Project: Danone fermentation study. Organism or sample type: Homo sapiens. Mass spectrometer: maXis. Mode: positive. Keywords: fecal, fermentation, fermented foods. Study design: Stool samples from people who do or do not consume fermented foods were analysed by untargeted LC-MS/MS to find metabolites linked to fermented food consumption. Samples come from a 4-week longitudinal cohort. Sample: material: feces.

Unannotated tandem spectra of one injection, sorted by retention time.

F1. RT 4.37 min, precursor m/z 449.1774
91.0536 : 25; 93.0748 : 23; 106.0350 : 31; 120.0794 : 24; 124.0741 : 29; 133.0871 : 25;
137.1362 : 29; 149.0610 : 35; 153.1272 : 23; 154.0504 : 26; 191.1057 : 25; 217.1695 : 29;
226.0531 : 31; 229.0831 : 28; 243.0778 : 24; 248.1718 : 24; 259.1502 : 54; 261.1044 : 53;
277.1457 : 46; 285.0180 : 35; 285.1786 : 28; 292.1602 : 39; 321.1191 : 24; 331.0767 : 30;
331.1414 : 29; 333.0938 : 77; 334.0986 : 41; 351.2169 : 37; 370.0254 : 26; 371.0563 : 24;
377.3299 : 45; 389.2399 : 25; 415.0337 : 24; 430.2549 : 44; 447.2540 : 35; 449.1777 : 1000

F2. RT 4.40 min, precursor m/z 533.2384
143.0824 : 78; 149.0567 : 82; 149.0951 : 105; 155.0668 : 80; 161.0595 : 410; 171.0808 : 85;
183.1195 : 89; 205.0511 : 108; 211.1123 : 133; 229.1126 : 182; 245.1198 : 121; 249.1215 : 99;
255.1334 : 91; 261.1114 : 231; 277.1571 : 89; 307.1292 : 89; 351.1854 : 107; 355.1616 : 97;
367.1847 : 110; 369.2050 : 350; 391.1978 : 100; 395.1749 : 115; 411.2197 : 149; 413.1921 : 107;
419.1840 : 100; 429.2318 : 149; 431.2112 : 148; 437.1956 : 184; 455.2026 : 291; 469.2211 : 80;
473.2190 : 231; 474.2227 : 102; 515.2365 : 199; 516.2394 : 86; 531.2579 : 215; 533.2377 : 1000

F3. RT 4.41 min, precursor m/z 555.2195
149.0592 : 84; 161.0025 : 84; 181.0559 : 67; 211.0738 : 84; 247.0299 : 60; 247.1176 : 73;
250.1096 : 73; 261.1045 : 62; 285.1079 : 64; 287.1161 : 60; 290.2155 : 67; 311.8494 : 58;
330.8553 : 64; 337.1031 : 100; 338.1036 : 96; 342.0908 : 69; 365.0332 : 67; 367.1526 : 69;
370.0693 : 64; 389.1882 : 78; 398.1667 : 67; 412.0793 : 64; 415.1272 : 69; 416.1642 : 93;
456.2211 : 62; 472.5053 : 71; 479.2821 : 73; 493.2784 : 69; 504.3407 : 62; 518.1561 : 62;
522.1817 : 62; 535.3170 : 58; 536.0209 : 58; 552.2850 : 102; 553.1386 : 58; 555.2226 : 1000

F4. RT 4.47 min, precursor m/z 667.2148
337.1041 : 468; 337.1968 : 44; 338.1065 : 140; 353.0328 : 31; 353.0996 : 1000; 354.1025 : 216;
355.1051 : 30

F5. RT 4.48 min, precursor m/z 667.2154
337.1046 : 490; 338.1067 : 135; 353.0996 : 1000; 354.1058 : 185; 665.4154 : 70

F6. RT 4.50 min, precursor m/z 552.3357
87.0821 : 118; 133.0942 : 163; 145.1094 : 118; 147.1161 : 128; 175.1453 : 142; 226.0436 : 122;
233.0777 : 177; 250.1062 : 142; 255.2062 : 170; 273.1711 : 128; 337.0912 : 177; 394.2417 : 146;
395.2293 : 184; 395.2889 : 125; 413.2343 : 458; 427.2415 : 122; 458.9699 : 122; 493.1904 : 226;
511.2055 : 153; 512.2087 : 139; 516.3219 : 181; 517.3130 : 208; 528.0140 : 122; 529.2090 : 576;
530.2251 : 215; 534.3398 : 306; 535.3254 : 434; 536.3388 : 142; 547.2371 : 132; 548.2296 : 132;
549.3022 : 142; 549.3763 : 476; 550.1989 : 128; 550.2864 : 177; 550.3731 : 250; 552.3355 : 1000

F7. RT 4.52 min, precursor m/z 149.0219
91.9212 : 32; 95.0453 : 25; 105.0067 : 25; 105.0332 : 448; 111.0367 : 21; 121.0225 : 55;
121.0366 : 95; 122.0320 : 17; 134.0173 : 21; 149.0228 : 1000

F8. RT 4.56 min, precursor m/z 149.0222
77.0358 : 74; 79.0516 : 41; 88.9848 : 43; 105.0330 : 683; 107.0835 : 39; 121.0415 : 35;
149.0229 : 1000

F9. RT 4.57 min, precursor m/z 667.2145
169.0997 : 85; 221.9211 : 38; 227.1437 : 66; 256.0887 : 33; 311.0652 : 34; 335.1839 : 148;
335.2189 : 120; 337.1047 : 955; 337.2005 : 65; 338.1094 : 281; 339.1136 : 51; 343.1753 : 32;
353.1003 : 1000; 354.1031 : 341; 355.1041 : 32; 369.2063 : 46; 429.1855 : 34; 489.1829 : 37;
490.2173 : 43; 549.2242 : 44; 550.2382 : 45; 609.2551 : 105; 636.1080 : 32; 665.3806 : 35

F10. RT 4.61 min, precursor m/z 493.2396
81.0662 : 40; 113.0956 : 61; 138.0301 : 48; 140.0351 : 44; 153.0901 : 63; 159.1138 : 50;
193.1135 : 50; 209.1328 : 48; 219.0980 : 50; 220.9786 : 44; 224.1015 : 50; 239.0901 : 53;
255.2350 : 42; 263.1561 : 65; 287.1354 : 42; 311.9140 : 65; 335.1012 : 80; 337.0986 : 42;
370.2384 : 51; 381.0692 : 50; 385.9780 : 46; 389.2806 : 46; 433.2335 : 48; 437.1891 : 46;
441.3015 : 59; 443.2831 : 42; 444.1476 : 48; 454.0977 : 44; 463.0450 : 70; 473.1879 : 42;
477.2447 : 44; 479.2149 : 65; 490.2938 : 55; 491.2605 : 65; 491.3018 : 105; 493.2456 : 1000

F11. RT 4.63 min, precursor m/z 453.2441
104.1029 : 101; 111.0740 : 95; 123.1186 : 160; 127.1060 : 108; 149.0823 : 85; 149.1307 : 82;
169.0777 : 91; 171.1117 : 134; 185.1352 : 150; 187.1547 : 121; 190.1184 : 111; 227.1246 : 147;
227.1910 : 88; 228.1723 : 114; 233.0771 : 173; 241.1773 : 91; 247.1013 : 85; 271.2030 : 127;
291.1693 : 111; 339.2712 : 82; 365.2206 : 147; 375.2186 : 101; 398.9367 : 95; 399.3238 : 225;
400.3289 : 248; 401.3366 : 163; 415.3171 : 85; 417.3447 : 160; 419.1147 : 88; 419.2460 : 82;
421.2001 : 88; 434.2708 : 131; 435.1622 : 147; 451.0381 : 183; 451.2748 : 337; 453.2438 : 1000

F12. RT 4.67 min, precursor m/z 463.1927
90.9755 : 34; 99.0417 : 28; 122.9935 : 39; 125.0951 : 37; 163.0759 : 38; 202.1075 : 31;
211.0825 : 29; 223.0764 : 28; 223.0962 : 28; 234.0536 : 28; 246.1254 : 31; 247.0756 : 48;
253.0849 : 35; 261.1152 : 33; 266.1729 : 30; 271.0667 : 30; 271.1084 : 29; 277.1089 : 39;
280.1363 : 35; 305.1405 : 35; 309.1843 : 48; 316.1432 : 28; 339.8295 : 29; 345.1096 : 32;
347.0735 : 30; 347.1211 : 87; 351.1614 : 28; 362.2702 : 52; 386.1412 : 35; 402.0679 : 29;
416.2230 : 28; 418.2173 : 29; 419.1830 : 43; 436.1861 : 31; 461.2545 : 81; 463.1924 : 1000

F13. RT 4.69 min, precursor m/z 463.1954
109.1016 : 50; 113.0595 : 42; 123.0443 : 48; 132.9876 : 42; 143.0363 : 45; 149.0578 : 45;
154.1335 : 48; 155.0264 : 48; 161.1389 : 48; 163.0732 : 71; 181.0833 : 42; 195.1161 : 47;
217.1280 : 39; 221.0015 : 52; 223.0984 : 64; 227.1270 : 120; 273.1753 : 92; 276.0171 : 38;
279.1031 : 38; 281.3263 : 39; 305.1438 : 48; 333.1700 : 53; 347.0952 : 61; 362.2741 : 70;
363.1140 : 55; 390.8802 : 48; 392.7121 : 50; 404.2459 : 48; 417.9356 : 39; 428.5212 : 42;
429.9952 : 56; 431.2613 : 44; 442.3148 : 59; 444.2801 : 42; 461.2930 : 105; 463.1952 : 1000

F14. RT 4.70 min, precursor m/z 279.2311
83.0521 : 174; 93.0659 : 74; 99.0842 : 135; 107.0810 : 106; 108.0864 : 100; 111.1195 : 203;
123.0788 : 77; 127.1116 : 110; 131.0798 : 71; 133.1028 : 97; 137.0988 : 142; 137.1284 : 77;
140.1145 : 94; 141.1310 : 94; 147.1166 : 126; 149.0582 : 74; 161.1203 : 77; 167.1061 : 84;
177.1285 : 77; 181.1193 : 106; 192.1768 : 84; 193.1552 : 77; 217.0669 : 77; 223.0773 : 81;
223.1623 : 84; 242.9831 : 81; 243.1249 : 123; 246.0787 : 106; 261.1468 : 100; 261.1866 : 106;
261.2268 : 161; 262.2168 : 100; 263.1989 : 113; 269.1008 : 74; 277.1792 : 139; 279.2340 : 1000

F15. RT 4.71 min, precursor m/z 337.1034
105.0355 : 6; 107.0860 : 5; 205.0894 : 5; 220.0719 : 5; 289.2969 : 6; 321.3370 : 6;
335.1791 : 9; 335.2185 : 118; 337.1050 : 1000

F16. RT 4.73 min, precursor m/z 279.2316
79.0537 : 65; 85.0636 : 118; 91.0629 : 75; 95.0872 : 86; 96.0888 : 67; 99.0818 : 89;
107.0823 : 67; 109.0985 : 140; 117.0343 : 70; 118.9245 : 91; 119.0855 : 126; 123.0390 : 67;
123.1218 : 118; 127.1105 : 56; 134.1035 : 65; 135.1158 : 56; 137.1327 : 129; 147.1242 : 59;
149.1290 : 137; 151.0750 : 81; 153.0877 : 110; 154.1767 : 99; 160.9884 : 65; 161.1288 : 94;
173.1270 : 70; 193.1022 : 81; 224.1741 : 59; 231.9752 : 59; 233.2244 : 86; 242.0597 : 62;
243.2112 : 148; 248.0977 : 97; 251.0886 : 62; 257.0677 : 75; 261.2221 : 159; 279.2329 : 1000

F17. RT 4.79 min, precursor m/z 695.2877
128.0638 : 83; 165.0661 : 88; 224.0775 : 141; 245.0686 : 88; 263.0780 : 97; 275.1736 : 97;
295.2180 : 80; 311.1261 : 99; 337.1017 : 94; 337.1324 : 141; 343.1931 : 130; 349.1841 : 91;
351.2075 : 168; 353.1933 : 116; 353.2495 : 97; 355.2144 : 94; 365.1389 : 193; 366.1347 : 243;
369.1953 : 108; 371.2098 : 119; 379.7440 : 99; 383.1472 : 116; 389.2279 : 102; 422.2102 : 99;
424.9812 : 80; 433.2332 : 94; 473.1465 : 105; 515.2174 : 88; 575.0889 : 88; 575.2350 : 157;
576.2532 : 185; 635.2540 : 94; 636.2657 : 83; 693.2975 : 83; 693.3582 : 141; 695.2920 : 1000

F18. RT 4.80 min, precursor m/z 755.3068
105.0667 : 31; 117.0675 : 43; 126.1175 : 33; 131.0874 : 82; 135.0811 : 39; 143.0737 : 61;
165.0638 : 72; 167.0818 : 73; 168.0930 : 39; 193.1060 : 33; 195.1205 : 48; 201.1384 : 33;
209.0399 : 45; 223.1411 : 31; 230.9584 : 37; 253.1592 : 119; 254.1622 : 56; 313.1898 : 56;
314.1893 : 31; 386.0087 : 31; 396.1902 : 34; 445.2205 : 36; 451.1230 : 35; 455.2045 : 125;
489.7028 : 37; 511.6836 : 31; 575.2384 : 40; 576.2473 : 36; 635.2654 : 92; 637.2808 : 80;
695.2892 : 256; 696.2875 : 140; 697.2859 : 55; 709.4940 : 32; 716.3007 : 35; 755.3107 : 1000

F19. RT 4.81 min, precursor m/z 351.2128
89.0630 : 69; 105.0382 : 67; 107.0473 : 46; 121.0702 : 41; 134.0941 : 39; 140.0667 : 46;
146.0855 : 34; 151.0977 : 50; 153.0947 : 65; 163.1119 : 46; 189.1173 : 43; 189.9892 : 34;
190.1194 : 48; 198.0785 : 36; 205.1212 : 39; 214.1322 : 55; 230.1133 : 41; 255.0000 : 43;
259.2039 : 36; 280.0568 : 51; 284.1273 : 43; 288.7835 : 74; 291.1885 : 62; 295.0241 : 62;
297.2546 : 36; 313.1621 : 62; 317.1170 : 45; 317.1781 : 45; 317.2040 : 36; 333.2991 : 48;
340.2744 : 39; 348.8174 : 41; 348.9898 : 60; 349.1669 : 77; 349.1986 : 146; 351.2127 : 1000

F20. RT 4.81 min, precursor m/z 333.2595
95.0850 : 33; 98.9853 : 32; 105.0325 : 94; 127.1095 : 32; 135.0790 : 43; 141.1270 : 36;
149.0593 : 1000; 149.1292 : 35; 150.0623 : 49; 178.9996 : 35; 233.2241 : 44; 251.2355 : 45;
261.2197 : 45; 279.2301 : 169; 297.2385 : 70; 298.2381 : 31

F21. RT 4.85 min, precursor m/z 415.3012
93.0676 : 70; 94.0644 : 61; 95.0472 : 76; 99.0448 : 55; 107.0655 : 64; 125.0981 : 67;
149.0600 : 52; 155.0206 : 120; 180.0335 : 61; 199.0377 : 55; 210.1590 : 61; 221.0764 : 76;
229.0680 : 55; 236.1331 : 108; 251.1610 : 64; 271.1720 : 82; 275.1199 : 70; 281.0673 : 82;
284.0862 : 67; 297.2382 : 67; 302.1704 : 61; 303.0350 : 137; 309.1725 : 64; 317.1927 : 70;
342.1981 : 76; 360.0597 : 64; 363.2561 : 55; 387.2039 : 67; 395.1487 : 58; 397.3058 : 70;
399.2424 : 82; 406.0228 : 55; 408.2319 : 76; 413.2433 : 175; 413.2840 : 216; 415.3006 : 1000

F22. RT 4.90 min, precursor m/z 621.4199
149.0571 : 16; 191.0221 : 21; 192.1092 : 22; 209.0832 : 18; 218.0980 : 16; 227.7979 : 16;
227.9911 : 17; 233.2182 : 16; 243.1710 : 17; 246.9197 : 20; 269.2599 : 16; 271.1446 : 19;
304.1093 : 16; 307.0864 : 51; 307.1823 : 20; 334.1405 : 27; 337.0697 : 32; 337.1057 : 91;
338.1047 : 31; 357.2018 : 27; 367.7122 : 17; 388.0247 : 17; 414.8664 : 21; 436.2066 : 19;
454.1494 : 24; 462.9166 : 17; 464.2231 : 23; 477.2802 : 29; 486.1261 : 17; 520.1037 : 21;
540.0338 : 21; 555.2601 : 17; 591.0008 : 23; 619.3541 : 51; 619.4968 : 32; 621.4209 : 1000

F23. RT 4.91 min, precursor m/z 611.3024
117.0956 : 22; 133.0331 : 27; 133.0831 : 25; 149.0600 : 35; 155.0879 : 23; 161.1368 : 24;
189.1084 : 29; 197.1004 : 25; 206.1290 : 22; 208.1277 : 23; 211.0935 : 88; 213.1640 : 28;
227.1322 : 31; 265.1667 : 27; 284.0646 : 31; 285.0135 : 29; 295.1887 : 25; 339.1768 : 22;
365.1348 : 39; 377.4542 : 25; 382.6800 : 32; 401.2035 : 25; 413.2236 : 31; 423.1985 : 164;
437.1724 : 23; 437.2186 : 32; 438.2168 : 51; 486.9706 : 29; 543.6364 : 27; 563.3168 : 28;
591.3438 : 22; 608.3542 : 27; 609.2253 : 30; 609.2599 : 34; 609.3361 : 76; 611.3069 : 1000

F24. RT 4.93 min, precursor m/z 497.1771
89.0583 : 44; 105.0687 : 45; 122.0235 : 51; 123.0788 : 72; 125.1308 : 45; 133.0505 : 74;
133.0865 : 62; 137.0982 : 49; 143.1041 : 44; 153.1021 : 49; 155.1801 : 45; 182.0922 : 62;
185.1269 : 44; 227.1273 : 44; 233.0732 : 81; 239.1414 : 55; 255.0940 : 51; 255.1718 : 57;
261.1107 : 57; 292.0734 : 74; 295.1547 : 62; 327.1809 : 68; 329.0736 : 53; 337.0987 : 62;
381.0977 : 59; 381.3950 : 68; 393.0075 : 55; 420.2533 : 55; 427.1412 : 51; 432.3223 : 49;
460.7504 : 61; 464.3651 : 95; 479.2906 : 57; 495.1804 : 47; 495.3043 : 93; 497.1790 : 1000

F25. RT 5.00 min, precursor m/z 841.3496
95.0449 : 35; 117.0694 : 32; 131.0775 : 31; 132.0902 : 39; 167.0799 : 82; 180.0912 : 47;
195.1153 : 33; 221.1285 : 70; 279.1715 : 84; 297.1787 : 40; 337.1032 : 44; 339.2004 : 74;
343.1642 : 38; 353.1968 : 32; 399.2083 : 52; 409.0548 : 31; 421.1936 : 73; 427.2589 : 43;
481.2280 : 48; 487.0429 : 33; 543.6175 : 32; 552.3267 : 41; 601.2589 : 85; 659.3251 : 38;
661.2766 : 117; 721.3000 : 112; 722.3000 : 56; 763.6848 : 50; 777.2734 : 36; 781.3398 : 207;
782.3311 : 92; 783.3539 : 33; 790.2322 : 34; 796.0829 : 33; 839.3196 : 42; 841.3503 : 1000

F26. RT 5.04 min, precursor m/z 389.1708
93.0666 : 81; 95.0838 : 85; 98.0624 : 81; 108.0865 : 100; 111.0784 : 191; 121.1007 : 78;
125.0862 : 91; 127.1091 : 88; 129.0682 : 88; 131.0946 : 85; 138.1377 : 94; 145.1037 : 81;
148.1185 : 85; 163.1506 : 172; 177.0909 : 78; 177.1735 : 91; 181.1012 : 81; 186.0224 : 88;
189.1218 : 91; 189.1585 : 85; 191.0694 : 141; 199.1294 : 103; 225.1461 : 85; 263.0793 : 81;
267.2659 : 94; 275.1169 : 78; 325.2531 : 100; 333.1052 : 119; 336.8665 : 85; 353.2408 : 107;
368.2159 : 88; 373.2669 : 219; 375.2430 : 129; 387.1775 : 113; 387.2513 : 248; 389.1683 : 1000

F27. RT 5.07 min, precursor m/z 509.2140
99.9839 : 37; 110.1059 : 58; 115.0572 : 60; 135.1172 : 37; 136.0831 : 37; 143.1054 : 88;
159.0798 : 37; 165.0419 : 43; 173.0368 : 45; 178.1287 : 45; 189.1313 : 66; 193.0839 : 105;
197.0024 : 40; 201.1290 : 42; 215.0275 : 43; 216.0780 : 37; 233.0798 : 38; 243.0288 : 50;
248.1813 : 48; 315.0777 : 37; 332.2591 : 40; 367.4362 : 38; 389.1396 : 38; 401.1465 : 75;
415.2012 : 56; 415.2594 : 42; 428.9424 : 53; 465.0186 : 47; 465.2219 : 42; 486.0974 : 38;
506.2038 : 50; 506.2456 : 51; 506.3280 : 48; 507.2117 : 51; 507.3204 : 80; 509.2134 : 1000

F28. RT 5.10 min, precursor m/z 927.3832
143.0852 : 69; 145.0951 : 57; 200.1185 : 42; 205.0995 : 39; 221.0466 : 45; 246.9256 : 37;
247.1440 : 37; 248.9080 : 41; 250.9151 : 42; 305.1885 : 93; 319.9348 : 49; 339.2334 : 39;
365.2276 : 60; 413.9328 : 41; 425.2204 : 46; 433.9341 : 46; 447.2106 : 40; 454.9602 : 41;
486.2408 : 43; 507.2411 : 69; 627.2783 : 53; 678.9760 : 152; 687.3167 : 49; 705.2653 : 39;
747.3267 : 60; 790.9979 : 81; 807.3342 : 115; 867.3647 : 174; 868.3306 : 47; 868.3779 : 54;
869.3669 : 74; 922.8754 : 41; 923.0179 : 1000; 924.0203 : 405; 925.0287 : 41; 927.3860 : 940

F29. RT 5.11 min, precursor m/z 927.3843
117.0680 : 84; 131.0838 : 30; 135.0778 : 34; 148.0806 : 47; 157.0994 : 35; 194.1069 : 37;
220.1284 : 29; 229.9244 : 45; 235.1443 : 34; 245.1227 : 35; 247.1525 : 37; 247.9323 : 53;
305.1832 : 40; 321.9292 : 58; 365.2113 : 37; 388.0338 : 29; 441.2693 : 34; 453.9575 : 32;
454.9675 : 44; 485.2575 : 33; 507.2434 : 31; 567.9620 : 30; 609.1287 : 31; 679.9604 : 46;
747.3258 : 64; 790.0004 : 36; 790.9979 : 106; 807.3489 : 85; 866.9124 : 30; 867.3633 : 292;
868.3749 : 66; 869.3505 : 39; 923.0176 : 877; 924.0085 : 346; 925.0178 : 91; 927.3823 : 1000

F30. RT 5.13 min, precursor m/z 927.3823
145.1042 : 29; 168.0896 : 28; 169.1015 : 27; 185.9492 : 27; 193.1016 : 30; 204.0906 : 28;
219.1129 : 51; 221.1168 : 30; 245.9315 : 33; 247.1383 : 30; 305.1869 : 43; 322.9292 : 26;
339.9320 : 33; 361.2005 : 30; 425.2286 : 51; 426.2625 : 53; 427.2383 : 29; 439.7722 : 27;
453.9503 : 46; 567.2466 : 45; 627.2772 : 49; 628.2845 : 31; 687.2976 : 39; 747.3129 : 61;
790.9893 : 49; 807.3386 : 54; 808.3388 : 32; 867.3621 : 232; 868.2994 : 31; 868.3683 : 112;
922.0175 : 36; 922.9423 : 90; 923.0121 : 751; 924.0102 : 234; 925.0265 : 49; 927.3876 : 1000
